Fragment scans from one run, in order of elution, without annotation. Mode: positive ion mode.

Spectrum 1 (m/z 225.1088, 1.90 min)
weak at m/z 93.0651,105.0301,121.0297,125.9574,147.9742,151.1067,151.1799,161.1269,179.9913,181.0841,183.0594,194.0678,200.9635,203.0613,204.0942,207.0994,209.1557.
strong at m/z 225.1120.

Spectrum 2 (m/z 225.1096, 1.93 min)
weak at m/z 109.0987,115.0290,123.0788,140.0771,148.0516,163.9355,167.1028,171.0274,179.0854,183.0293,193.0439,194.0874,194.9713,202.2025,207.0690,209.1571,219.0529.
strong at m/z 225.1088.

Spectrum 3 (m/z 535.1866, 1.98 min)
weak at m/z 160.9913,185.1058,250.0725,303.0842,312.9993,314.8667,323.1885,331.0819,336.9743,338.1117,351.0877,371.0854,393.0933,446.1036,456.3465,533.2209.
strong at m/z 337.1057,535.1814.

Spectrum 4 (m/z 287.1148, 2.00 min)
weak at m/z 104.1030,116.0762,139.0722,144.0979,179.0672,181.0754,187.1742,195.0263,199.1644,201.0745,203.0008,225.9738,242.1097,246.0350,263.0136,268.1113,269.2126.
strong at m/z 287.1132.

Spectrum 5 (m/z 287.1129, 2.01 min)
weak at m/z 99.0392,121.0434,144.9569,150.9610,154.0561,197.0704,205.9922,217.0741,233.1926,235.1671,240.0931,242.0654,243.0970,251.0774,257.0143,268.1170,285.1651.
strong at m/z 287.1138.

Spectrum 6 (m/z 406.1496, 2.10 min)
weak at m/z 104.0662,151.0355,304.0895.
strong at m/z 303.0862.

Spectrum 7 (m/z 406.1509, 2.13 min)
weak at m/z 104.0656,151.0345,163.0359,181.0435,223.0927,233.0754,304.0844,319.1345,362.8154.
strong at m/z 303.0857.

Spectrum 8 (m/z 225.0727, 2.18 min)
weak at m/z 83.0484,85.0572,99.0422,141.9574,161.1225,165.0890,167.0713,171.1283,177.0518,181.0582,188.0685,207.0304,207.1378,208.1344,209.1660,214.0862,216.0773.
strong at m/z 225.0738.

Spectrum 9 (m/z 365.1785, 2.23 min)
weak at m/z 149.0900,167.0686,181.0528,185.0753,247.0631,249.1114,259.0627,283.0255,299.0968,329.1076,331.1122,337.1278,347.1182,348.1759,363.1622,363.2026.
medium at m/z 347.1665.
strong at m/z 365.1794.

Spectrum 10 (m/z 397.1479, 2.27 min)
weak at m/z 145.0914,167.0678,201.0538,209.0798,223.0893,225.1175,232.0863,234.0862,239.1239,242.0805,274.1157,277.1409,285.1024,289.0694,331.1111,337.1051,378.1785.
strong at m/z 397.1467.

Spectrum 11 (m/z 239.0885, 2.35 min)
weak at m/z 99.0374,125.0606,133.0877,139.0740,150.0923,151.0353,173.0461,175.1281,181.0448,181.0817,192.0630,193.0376,202.0667,205.1480,221.1102,222.0705.
medium at m/z 163.0732.
strong at m/z 239.0849.

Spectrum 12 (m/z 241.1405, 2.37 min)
weak at m/z 113.0480,123.0841,127.0357,146.9814,159.0745,159.1207,163.1004,164.0761,177.1143,185.0364,189.0161,190.9977,197.1288,220.0696,223.1352,233.0732.
medium at m/z 223.1048.
strong at m/z 241.1404.

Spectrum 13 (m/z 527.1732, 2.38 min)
weak at m/z 239.0764,249.1111,252.1213,267.1171,268.1246,279.1177,291.0101,297.1333,309.1252,313.1504,323.1618,331.1172,349.1318.
medium at m/z 281.1338,283.1507,367.1438.
strong at m/z 251.1219,527.1729.

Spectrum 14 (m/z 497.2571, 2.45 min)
weak at m/z 143.0989,145.0486,181.0487,213.1064,239.1224,271.0336,281.0995,281.1313,283.1163,284.1526,307.1138,309.1330,453.2017,479.2473,480.2562,495.2501.
medium at m/z 283.1521.
strong at m/z 497.2566.

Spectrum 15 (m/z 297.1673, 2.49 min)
weak at m/z 85.0603,99.0416,111.0767,129.0669,137.0613,155.0268,158.0564,199.0671,203.1030,209.0776,223.1123,278.0708,279.1016,289.1313,295.1189,295.1443,295.1769.
strong at m/z 297.1664.

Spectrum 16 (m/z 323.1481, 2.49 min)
weak at m/z 126.0594,159.1705,181.0535,209.0805,210.9554,213.1143,232.0663,248.0677,249.1564,263.1281,268.1168,287.1308,290.1045,305.1588,306.1638,321.0583,321.1309.
strong at m/z 323.1447.

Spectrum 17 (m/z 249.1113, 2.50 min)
weak at m/z 83.0797,111.0755,121.0979,129.0676,131.0787,139.0714,139.1079,157.0625,157.0830,159.0719,167.1038,171.0818,175.0945,187.0722,205.0886.
medium at m/z 213.1107,231.1189.
strong at m/z 249.1142.

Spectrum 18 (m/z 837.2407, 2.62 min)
weak at m/z 249.1116,267.1226,286.0227,288.0218.
medium at m/z 156.0094,287.0174.
strong at m/z 285.0207.

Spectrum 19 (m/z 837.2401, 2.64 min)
weak at m/z 249.1120,286.0218.
medium at m/z 156.0094,287.0180.
strong at m/z 285.0207.

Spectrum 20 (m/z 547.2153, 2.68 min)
weak at m/z 137.0560,245.1411,251.1212,261.0859,267.1531,271.0960,295.1463,305.1103,323.1516,338.1102,365.1295,369.0968,485.1835,544.2094,545.2009.
medium at m/z 307.1517,337.1059.
strong at m/z 547.2149.

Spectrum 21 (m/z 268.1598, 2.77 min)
weak at m/z 159.0774,187.0738,219.1015,250.1151.
medium at m/z 268.1588.
strong at m/z 249.1121.

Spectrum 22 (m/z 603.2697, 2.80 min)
weak at m/z 227.0569,245.0690,263.0793.
medium at m/z 416.1679.
strong at m/z 415.1641.

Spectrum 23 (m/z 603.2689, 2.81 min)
weak at m/z 227.0600,245.0694,263.0799,433.1743.
medium at m/z 416.1676.
strong at m/z 415.1634.

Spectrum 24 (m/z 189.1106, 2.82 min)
weak at m/z 83.0788,107.0868,119.0850,131.0375,133.0503,135.0724,143.1097,147.0728,149.0921,153.0906,156.0558,157.0729,169.0573,173.1278.
medium at m/z 97.0957,171.0966.
strong at m/z 125.0925,189.1089.

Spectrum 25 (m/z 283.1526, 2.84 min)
weak at m/z 125.0541,127.1087,131.0305,135.0763,137.0551,159.1161,165.0893,183.0992,184.1022,208.0641,223.0909,247.1304,261.0392,265.1618,267.1278,281.1355.
medium at m/z 99.0401.
strong at m/z 283.1520.

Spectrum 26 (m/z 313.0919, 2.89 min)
weak at m/z 99.0398,105.0279,109.0244,125.0579,153.0896,169.0488,171.1107,181.1194,257.1890,275.1998,277.1842,293.1758,295.0805,311.1736.
medium at m/z 151.0367,209.1151,311.1468.
strong at m/z 149.0574.

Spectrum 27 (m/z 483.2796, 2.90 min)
weak at m/z 87.0411,144.0883,207.1105,221.0951,255.1561,283.1189.
medium at m/z 89.0534,133.0828,149.0908,166.0895,167.0652,188.1002,210.1205,249.1069,281.1399,283.1473,480.2576.
strong at m/z 481.2367.

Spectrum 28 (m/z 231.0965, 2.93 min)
weak at m/z 106.0319,145.0148,160.9875,181.0346.
medium at m/z 149.0574,163.0254,179.0006,197.0113,207.0535,215.0217,225.0650.
strong at m/z 105.0293.

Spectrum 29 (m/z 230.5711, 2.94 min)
weak at m/z 106.0336,145.0149,150.0614,181.0412,184.0011,198.0110,216.0246,225.0342,225.0658.
medium at m/z 149.0593,160.9893,163.0265,179.0002,197.0099,207.0515,215.0223.
strong at m/z 105.0292.

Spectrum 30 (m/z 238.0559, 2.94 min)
weak at m/z 106.0126,145.0126,147.1190,150.9886,163.0166,166.1287,170.0403,182.9714,200.9848,219.1346.
medium at m/z 119.0826,123.0767,133.0976,163.0749,220.9870.
strong at m/z 105.0297,149.0588,212.9844.

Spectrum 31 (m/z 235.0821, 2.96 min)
weak at m/z 97.0912,105.0320,109.0631,149.0973,173.0965,176.0751,177.0831,181.0405,182.9688,185.0624,187.1886,191.1063,193.0801,222.0785,225.1449,229.9380.
strong at m/z 233.0788,235.0842.

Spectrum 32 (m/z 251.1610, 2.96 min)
weak at m/z 83.0453,89.0561,97.0286,97.1099,124.0806,127.0773,134.0986,155.1020,157.1012,166.0869,188.0984,213.1129,227.0577,229.0773,235.7951,247.0853,249.1112.
strong at m/z 251.1600.

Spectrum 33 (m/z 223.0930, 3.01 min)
weak at m/z 105.0298,105.0709,123.0795,127.0726,150.0859,157.9503,159.0182,165.0910,173.0435,176.1059,177.1267,186.1020,188.1040,189.0770,204.0945,207.1299,207.1485.
strong at m/z 223.0933.

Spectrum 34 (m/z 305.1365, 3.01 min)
weak at m/z 81.0744,85.0604,157.0716,181.0441,189.0844,189.7892,191.0728,203.0631,225.1460,243.0539,247.0590,269.1176,289.1464,295.1550,303.1075,303.1541,303.1944.
strong at m/z 305.1362.

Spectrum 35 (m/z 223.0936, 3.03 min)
weak at m/z 120.0760,123.1104,135.0754,140.0406,141.9874,161.0608,167.0961,169.0489,174.0853,176.1051,177.1174,178.0566,179.1080,189.0434,205.1247,207.0940,219.0565.
strong at m/z 223.0935.

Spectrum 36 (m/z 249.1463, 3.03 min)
weak at m/z 83.0438,123.0740,146.0558,147.0611,148.0400,159.0443,166.0510,185.0970,188.1111,189.0490,195.0769,213.1195,220.0674,221.1505,230.1105,234.0785,238.0916.
strong at m/z 249.1460.

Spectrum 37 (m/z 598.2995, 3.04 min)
weak at m/z 185.0739,337.1056,595.3106,595.3378.
strong at m/z 184.0716,598.2999.

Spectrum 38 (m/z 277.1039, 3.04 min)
weak at m/z 85.0625,149.0085,149.0895,151.1107,174.0565,184.0738,189.1000,199.1402,205.0774,213.0916,230.0912,233.1073,258.1369,259.0889,260.1213,261.2076,275.1268.
strong at m/z 277.1053.

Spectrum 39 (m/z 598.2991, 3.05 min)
weak at m/z 185.0752,193.0802,209.0807,337.1049,346.2588,389.1543,393.1762,416.1438,428.2141,595.2598,596.3086,596.3570.
medium at m/z 595.3421.
strong at m/z 184.0719,598.2983.

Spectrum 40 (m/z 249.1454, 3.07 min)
weak at m/z 123.0777,129.0483,143.0869,150.0482,171.0624,171.0854,174.0617,178.0730,181.0808,191.1027,201.0031,205.1230,206.9505,231.0268,231.0963,233.1151,234.0970.
strong at m/z 249.1454.

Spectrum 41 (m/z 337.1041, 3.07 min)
weak at m/z 133.0594,139.0750,151.1168,179.0735,195.1045,219.1008,231.0953,249.1402,259.1249,265.1468,271.1435,274.1498,277.1378,277.1956,291.1715,319.1804,335.1822.
strong at m/z 337.1044.

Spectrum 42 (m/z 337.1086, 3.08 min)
weak at m/z 93.0655,109.0812,151.0675,155.0635,169.0189,169.0714,177.0864,185.0777,197.0623,213.1262,221.1353,223.0275,242.1201,285.0637,319.1667,335.1464,335.1838.
strong at m/z 337.1050.

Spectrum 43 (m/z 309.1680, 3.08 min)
weak at m/z 121.0966,129.0626,153.0584,165.0851,173.1344,184.9911,189.0201,195.0823,214.0465,232.1048,249.1545,273.1848,286.0721,291.1597,291.1973,307.1527,307.1830.
strong at m/z 309.1678.

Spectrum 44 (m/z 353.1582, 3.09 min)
weak at m/z 123.0582,167.0681,171.1254,195.1020,209.1031,211.1272,226.0742,235.1247,249.1457,269.1178,291.1973,293.1663,319.1513,333.1722,333.2082.
medium at m/z 351.1773,351.2130.
strong at m/z 353.1566.

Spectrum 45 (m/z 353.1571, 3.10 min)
weak at m/z 107.0442,123.0760,127.0703,148.1114,153.0936,179.1012,193.1228,195.0999,221.0450,223.1414,235.1316,245.0473,299.1723,335.1422,351.1249.
medium at m/z 351.1745.
strong at m/z 351.2146,353.1582.

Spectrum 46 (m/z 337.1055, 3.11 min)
weak at m/z 109.0594,137.0967,139.0427,159.8432,173.1308,195.1033,204.9839,217.1529,220.1027,231.0848,231.1239,263.0415,277.1465,279.1167,303.1171,335.1488.
medium at m/z 335.1803.
strong at m/z 337.1046.

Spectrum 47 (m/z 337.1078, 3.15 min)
weak at m/z 95.0805,140.0546,153.0895,179.1071,193.1257,198.0728,235.1715,252.0962,272.1265,277.1819,292.0999,299.1678,299.2053,303.1146,321.1654,335.1463,335.1823.
strong at m/z 337.1045.

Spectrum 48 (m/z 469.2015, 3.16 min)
weak at m/z 133.1006,153.0921,195.1029,219.1020,231.0587,233.0740,235.1317,245.1406,247.1354,265.1201,267.1220,309.1689,351.1665,365.1968,449.2516,466.2640.
strong at m/z 467.2650,469.2026.

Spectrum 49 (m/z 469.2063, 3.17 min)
weak at m/z 95.0440,181.0703,209.1183,211.0952,228.1304,267.1203,267.1533,289.0989,351.1765,409.2225,449.2187,449.2541,466.2495,466.3114,467.1713.
medium at m/z 467.2317.
strong at m/z 467.2647,469.2056.

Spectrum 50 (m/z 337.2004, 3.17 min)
weak at m/z 166.1352,171.0659,209.1117,215.0656,217.0130,225.1007,245.0412,257.0897,289.0909,289.1221,299.1637,311.1219,315.0851,317.1747,321.1353.
medium at m/z 335.1494.
strong at m/z 335.1800,337.1968.

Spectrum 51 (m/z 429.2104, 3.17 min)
weak at m/z 125.0935,137.0560,139.0730,140.0776,141.0879,167.0678,183.0966,225.1493,227.1274,234.0755,249.0703,323.0983,395.2528,411.2016.
medium at m/z 189.1113,233.0808,429.2096.
strong at m/z 427.1955.

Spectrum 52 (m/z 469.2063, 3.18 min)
weak at m/z 155.1038,183.0999,185.0894,207.1025,221.1199,239.1630,245.1333,262.1099,267.1408,309.1712,325.1625,407.2290,417.2311,451.2511,453.2440.
medium at m/z 466.2480.
strong at m/z 467.2616,469.2024.

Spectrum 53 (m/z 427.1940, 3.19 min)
weak at m/z 85.0583,125.0926,167.1066,169.0869,205.1229,211.1709,223.1291,227.1260,233.0493,245.1425,253.1031,267.1216,383.6655,389.2342,407.2041,425.1617.
medium at m/z 425.2509.
strong at m/z 427.1920.

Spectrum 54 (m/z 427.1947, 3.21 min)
weak at m/z 133.0997,143.1050,167.1074,169.0882,187.1490,192.0707,199.9823,205.1196,209.0783,227.1284,243.1184,257.0739,295.1157,383.1885,411.2792,425.2479.
medium at m/z 425.2151.
strong at m/z 427.1932.

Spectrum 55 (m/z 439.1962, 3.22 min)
weak at m/z 155.0706,155.1044,195.0593,265.1376,268.1190,295.1108,343.1568,345.2027,349.1755,395.2036,399.1494,419.2418,421.2122.
medium at m/z 436.2454,437.2126,437.2837.
strong at m/z 437.2492,439.1928.

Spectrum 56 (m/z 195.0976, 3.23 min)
weak at m/z 89.0534,109.0654,115.0331,127.0043,135.0407,136.1105,137.0898,154.0879,159.1172,162.0592,168.1329,174.0637,176.1168,177.1257,191.0815.
medium at m/z 133.0785.
strong at m/z 195.0988.

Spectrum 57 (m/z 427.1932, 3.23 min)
weak at m/z 113.0599,127.0716,145.1007,163.1084,211.1054,254.1061,285.1065,345.1402,391.2122,391.2442,401.1846,409.1115,409.2544,411.1026,424.2553.
medium at m/z 425.2144,425.2559.
strong at m/z 427.1941.

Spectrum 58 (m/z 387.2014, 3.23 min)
medium at m/z 95.0463,125.0939,153.0884,161.0955,163.1103,171.0989,175.0976,189.1060,205.1267,217.0803,217.1413,245.1342,291.1683,355.2508,385.1258,385.1733.
strong at m/z 385.2203,387.1995.

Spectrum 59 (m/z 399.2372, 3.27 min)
weak at m/z 99.0399,127.0730,163.1118,171.0952,223.1456,269.1656,279.2095,281.1818,319.2250,323.1857,325.2263,347.1946,361.2199,371.2133,381.2261,397.1827,397.2299.
strong at m/z 399.2360.

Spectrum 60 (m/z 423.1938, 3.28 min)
weak at m/z 122.0716,137.0922,181.0792,197.0804,207.0973,236.1158,363.1818,405.2755.
medium at m/z 83.0453,123.0379,167.0639,249.1423,251.0935,305.1799,405.2007.
strong at m/z 421.1910,421.2179,421.2510.

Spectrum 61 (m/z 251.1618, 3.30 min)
weak at m/z 81.0664,99.0768,101.0555,121.1019,127.1089,137.0900,149.0126,155.0998,164.0895,191.1037,215.1475,223.1555,233.1635,234.1911,238.1204,241.0961,247.0925.
strong at m/z 251.1615.

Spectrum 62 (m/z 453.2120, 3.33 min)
weak at m/z 209.0750,265.1076,267.1229,335.1824,336.1863,393.2268,433.2561,435.2325.
strong at m/z 451.2663,453.2105.

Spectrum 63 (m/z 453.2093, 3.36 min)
weak at m/z 209.0790,261.1110,335.1786,393.2250,450.2538.
medium at m/z 451.2654.
strong at m/z 453.2111.

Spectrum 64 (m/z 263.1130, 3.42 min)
medium at m/z 263.1158.
strong at m/z 261.1090.

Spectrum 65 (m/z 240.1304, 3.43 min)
weak at m/z 117.0872,164.0760.
medium at m/z 105.0296.
strong at m/z 163.0733.

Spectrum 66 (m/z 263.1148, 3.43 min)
medium at m/z 263.1170.
strong at m/z 261.1102.

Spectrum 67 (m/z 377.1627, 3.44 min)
weak at m/z 149.0590,197.0825,207.0975,259.1048,295.0867,375.1761.
strong at m/z 258.1010.

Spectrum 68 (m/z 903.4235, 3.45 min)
weak at m/z 245.0682,415.2308,455.2257,467.2106,467.2353,469.2418,473.1981,903.4189.
medium at m/z 472.1906.
strong at m/z 471.1934.

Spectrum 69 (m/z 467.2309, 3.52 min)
weak at m/z 123.0350,197.1016,219.0487,234.9979,249.1001,263.0039,263.1302,267.1627,363.1807,369.2012,421.2508,447.2373,453.2464,465.1729,465.3235.
medium at m/z 464.2277.
strong at m/z 465.2461,467.2266.

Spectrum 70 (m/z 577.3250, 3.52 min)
weak at m/z 233.0789,265.1449,267.0803,295.1871,351.1836,355.2125,365.2025,367.1926,373.2273,383.1020,399.1957,560.4165,574.3636.
medium at m/z 261.1070,338.1066,365.1332,575.3183.
strong at m/z 337.1050.

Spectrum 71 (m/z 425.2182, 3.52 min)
weak at m/z 93.0634,134.1125,139.1122,156.0101,165.0568,193.1256,209.1257,223.1145,235.1299,275.1649,283.0607,331.2204,337.2441,353.1905,407.2481.
medium at m/z 423.2021,423.2367.
strong at m/z 425.2130.

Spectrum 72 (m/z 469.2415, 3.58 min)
weak at m/z 99.0415,153.0927,167.0646,183.1041,211.0960,227.1251,233.0774,261.1060,261.1466,267.1271,281.1345,289.1184,451.2705,466.2512,466.2852.
medium at m/z 467.2272,467.2617.
strong at m/z 469.2410.

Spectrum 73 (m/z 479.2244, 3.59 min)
weak at m/z 101.0565,135.0768,165.0904,177.0855,209.1150,209.1501,251.1206,267.1548,295.1503,327.2083,359.1808,461.2526,463.2549,465.2930,476.2703.
medium at m/z 477.2449,477.2837.
strong at m/z 479.2258.

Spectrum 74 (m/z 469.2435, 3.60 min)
weak at m/z 107.0440,167.0689,169.1202,181.0489,211.0945,225.1016,245.1372,319.1440,325.1693,433.2976,439.2315,449.2825.
medium at m/z 227.1205,261.1028,466.2447,467.2256.
strong at m/z 467.2600,469.2443.

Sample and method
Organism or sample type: Homo sapiens
Instrument: maXis
Study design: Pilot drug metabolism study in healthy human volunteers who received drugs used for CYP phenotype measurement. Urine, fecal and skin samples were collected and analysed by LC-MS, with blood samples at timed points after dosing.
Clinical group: healthy
Material: skin
Title: DrugMetabolism
